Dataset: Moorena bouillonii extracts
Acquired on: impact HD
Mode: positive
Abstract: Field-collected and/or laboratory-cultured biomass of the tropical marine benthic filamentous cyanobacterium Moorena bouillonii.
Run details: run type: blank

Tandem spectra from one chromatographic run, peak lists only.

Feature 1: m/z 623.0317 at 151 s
m/e = 623.0322 540.0040 477.9854 558.0148 393.9638 475.9900 455.9826 415.9674 413.9711 331.9447 541.0062 351.9516 289.9321 457.9780 353.9479 478.9828
I = 100.0 81.9 32.3 27.0 19.0 16.8 15.6 11.0 10.7 10.4 8.5 6.4 5.6 4.8 4.0 4.0

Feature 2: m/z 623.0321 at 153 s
m/e = 623.0317 540.0044 477.9860 558.0155 393.9638 475.9900 455.9838 413.9714 415.9670 331.9453 541.0064 351.9511 457.9799 289.9312 353.9472 559.0197 478.9861
I = 100.0 78.9 32.1 25.1 17.8 16.5 15.3 11.1 10.7 9.7 9.3 6.7 5.1 4.3 4.0 3.7 3.4

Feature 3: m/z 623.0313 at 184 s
m/e = 623.0314 540.0038 477.9851 558.0152 475.9903 393.9633 455.9828 413.9711 331.9442 415.9673 541.0068 351.9520 457.9795 289.9326 478.9818
I = 100.0 82.8 33.1 26.9 18.6 17.4 15.5 11.1 10.7 10.4 9.6 7.0 5.8 4.8 3.6

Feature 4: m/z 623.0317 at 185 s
m/e = 623.0317 540.0042 477.9848 558.0151 393.9642 475.9906 455.9837 413.9722 415.9666 541.0068 331.9445 351.9518 289.9316 457.9782 478.9857 395.9599 559.0187 329.9488 353.9485 290.9167 291.9277
I = 100.0 83.6 30.2 27.2 20.4 18.5 16.6 12.9 12.2 11.3 11.0 6.9 5.6 5.5 4.2 4.0 3.8 3.7 3.6 3.6 3.5

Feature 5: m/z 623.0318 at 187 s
m/e = 623.0314 540.0039 477.9850 558.0151 393.9637 475.9900 455.9826 413.9713 415.9664 541.0072 331.9442 351.9518 289.9312 457.9789 290.9160 395.9583 333.9416 478.9834 125.9654 373.9563
I = 100.0 86.4 31.4 29.4 20.0 18.6 16.6 11.7 11.0 9.3 9.1 6.4 5.6 4.9 3.7 3.7 3.6 3.6 3.6 3.6

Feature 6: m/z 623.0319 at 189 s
m/e = 623.0316 540.0036 477.9856 558.0154 393.9643 475.9901 455.9830 415.9659 413.9708 331.9445 541.0075 351.9515 289.9305 457.9788 353.9463 478.9847 287.9361 373.9576
I = 100.0 80.3 33.1 27.0 19.6 17.7 16.5 11.6 11.5 9.4 8.6 7.0 5.2 4.9 4.1 3.7 3.6 3.5

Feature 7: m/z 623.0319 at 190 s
m/e = 623.0313 540.0042 477.9861 558.0145 393.9648 475.9895 455.9830 413.9712 415.9669 541.0063 331.9446 351.9509 289.9310 457.9791 353.9474 125.9657
I = 100.0 84.4 32.5 25.9 18.5 17.3 15.7 11.8 10.0 9.7 9.5 6.9 5.2 4.6 3.7 3.6

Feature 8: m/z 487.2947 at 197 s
m/e = 375.1638 319.0993 263.0339 376.1688 320.1017 431.2278 393.1743 432.2322 394.1815 281.0416 264.0377 485.3166 337.1115 377.1676 97.0350 419.1816 210.0927
I = 100.0 67.5 32.3 17.2 15.0 10.7 5.0 4.3 3.3 3.2 3.1 2.5 2.4 2.2 2.1 2.1 1.9

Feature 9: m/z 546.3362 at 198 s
m/e = 375.1647 431.2286 376.1656 319.0955 509.2742 487.2928 432.2374 320.1015 263.0375 488.2983 393.1670 493.9989 377.1773
I = 100.0 40.4 29.1 28.1 14.4 9.4 9.3 8.8 7.7 7.1 6.7 6.4 5.7

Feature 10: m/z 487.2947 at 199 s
m/e = 375.1646 319.0995 263.0341 376.1697 320.1031 431.2315 337.1099 393.1714 264.0370 432.2317 377.1729 321.1064 487.2970 394.1745 437.1874 338.1146 183.0598 281.0436 485.3380
I = 100.0 79.2 42.7 24.7 17.1 12.2 7.8 6.5 5.6 4.4 3.2 3.0 2.0 1.9 1.7 1.5 1.1 1.1 1.1

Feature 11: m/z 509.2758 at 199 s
m/e = 509.2756 453.2088 507.3329 454.2175 397.1539
I = 100.0 11.1 3.3 3.1 1.6

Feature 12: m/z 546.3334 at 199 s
m/e = 375.1654 431.2296 319.0986 376.1690 509.2767 432.2307 393.1754 263.0312 487.2940 320.1030 494.0009 488.3087 433.2391 377.1763 371.1510 503.1455
I = 100.0 30.3 29.1 15.6 12.0 9.8 8.4 7.8 7.7 6.3 4.1 2.6 2.4 2.3 2.1 1.7

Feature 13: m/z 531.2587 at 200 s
m/e = 531.2593 375.1667 431.2327 319.1005 376.1656 207.0818
I = 100.0 10.7 6.8 4.5 4.0 2.6

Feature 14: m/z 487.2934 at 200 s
m/e = 375.1648 319.0992 263.0341 376.1678 320.1028 431.2294 264.0363 393.1773 432.2297 377.1718 337.1104 321.1047 281.0466 338.1135
I = 100.0 76.3 44.6 25.4 13.1 10.7 7.8 4.3 4.0 3.8 3.3 2.5 2.2 1.1

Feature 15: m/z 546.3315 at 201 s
m/e = 375.1643 431.2295 319.0993 376.1686 509.2770 487.2936 432.2349 320.1008 393.1771 263.0350 377.1712 488.2959 433.2329 453.2099 337.1118 394.1803 449.2379 510.2854
I = 100.0 34.4 34.4 25.8 16.9 11.2 10.0 7.1 5.6 5.1 2.9 2.7 2.4 2.0 1.9 1.7 1.5 1.3

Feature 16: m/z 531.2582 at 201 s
m/e = 531.2592 375.1619 376.1684 431.2248 319.1006 529.4209 320.1039 195.0836
I = 100.0 12.1 6.6 3.1 2.8 2.1 1.8 1.6

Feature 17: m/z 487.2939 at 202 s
m/e = 375.1642 319.0996 263.0341 376.1679 320.1026 431.2299 264.0375 393.1766 432.2356 377.1703 281.0442 337.1096 321.1041 487.2946 394.1813
I = 100.0 86.6 48.1 26.4 17.7 11.7 8.1 5.3 4.2 3.9 3.7 3.4 2.0 1.4 1.1

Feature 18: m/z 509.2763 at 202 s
m/e = 509.2768 453.2115 454.2148 398.1494 471.2172 149.0734
I = 100.0 11.3 3.4 1.1 0.9 0.8

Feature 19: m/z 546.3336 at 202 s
m/e = 375.1649 431.2299 319.0995 376.1670 509.2786 487.2936 393.1795 432.2340 263.0335 320.1023 337.1145 488.3015 394.1786 377.1654 493.9914 264.0335 449.2475 376.1269 321.1074 544.4119 281.0517
I = 100.0 38.2 29.2 26.6 11.7 9.3 7.8 5.8 5.3 4.5 2.9 2.9 2.6 2.3 1.8 1.8 1.5 1.5 1.4 1.3 1.2

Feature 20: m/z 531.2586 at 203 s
m/e = 531.2603 375.1653 319.0993 431.2304 320.1051 515.2466 376.1611
I = 100.0 10.0 6.1 4.4 2.7 2.7 2.6

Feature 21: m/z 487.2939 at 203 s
m/e = 375.1645 319.0996 263.0338 376.1691 320.1039 431.2282 264.0365 393.1760 337.1108 377.1720 432.2314 281.0446 394.1806 321.1099 419.1700
I = 100.0 81.2 50.8 25.1 14.9 11.1 7.3 5.1 4.1 3.6 3.1 2.6 1.5 1.2 1.0

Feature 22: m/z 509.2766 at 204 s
m/e = 509.2755 453.2104 454.2176 455.2212 221.0992
I = 100.0 11.2 5.5 1.8 1.4

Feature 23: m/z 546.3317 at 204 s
m/e = 375.1654 431.2287 319.0995 376.1698 509.2787 432.2357 487.2957 263.0322 320.1079 494.0049 377.1720 488.2951 393.1746 105.0426 264.0373 321.1009
I = 100.0 36.6 29.9 24.4 16.0 10.7 7.9 7.8 7.4 6.7 6.5 6.2 4.5 4.3 4.0 3.0

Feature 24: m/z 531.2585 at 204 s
m/e = 531.2598 375.1661 319.1032 237.0972 515.2300 431.2337 376.1624 375.0716
I = 100.0 18.0 5.8 5.0 4.3 4.1 3.9 3.5

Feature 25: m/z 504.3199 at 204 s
m/e = 375.1682 376.1707 431.2343 319.1018 487.2899 377.1671 223.0776 320.1004 433.1869 142.9216
I = 100.0 25.3 23.7 20.1 11.9 9.6 8.2 7.8 6.1 5.4

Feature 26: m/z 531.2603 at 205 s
m/e = 531.2580 375.1664 89.0283 431.2265 393.1996 529.3694 319.0970 529.4225
I = 100.0 8.1 5.8 5.1 4.6 4.5 4.5 4.1

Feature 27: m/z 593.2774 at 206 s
m/e = 593.2764 533.2579 532.2593 509.2797 105.0409 534.2487 409.1060
I = 100.0 18.3 8.7 8.1 6.1 5.9 5.1

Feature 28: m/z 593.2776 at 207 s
m/e = 593.2775 533.2568 531.2607 534.2560 591.4261 184.0565 590.3986 237.1332 591.2612 535.2701 460.2170
I = 100.0 30.4 13.3 13.1 8.5 6.9 6.2 4.9 4.9 4.8 4.7

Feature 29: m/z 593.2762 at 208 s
m/e = 593.2763 533.2505 531.2621 534.2545 331.2053 532.2778 460.2140 509.2701 591.3824 105.0403
I = 100.0 20.8 8.1 7.0 5.8 5.3 4.1 3.9 3.9 3.8

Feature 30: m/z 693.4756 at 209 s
m/e = 693.4758 184.0515
I = 100.0 5.5
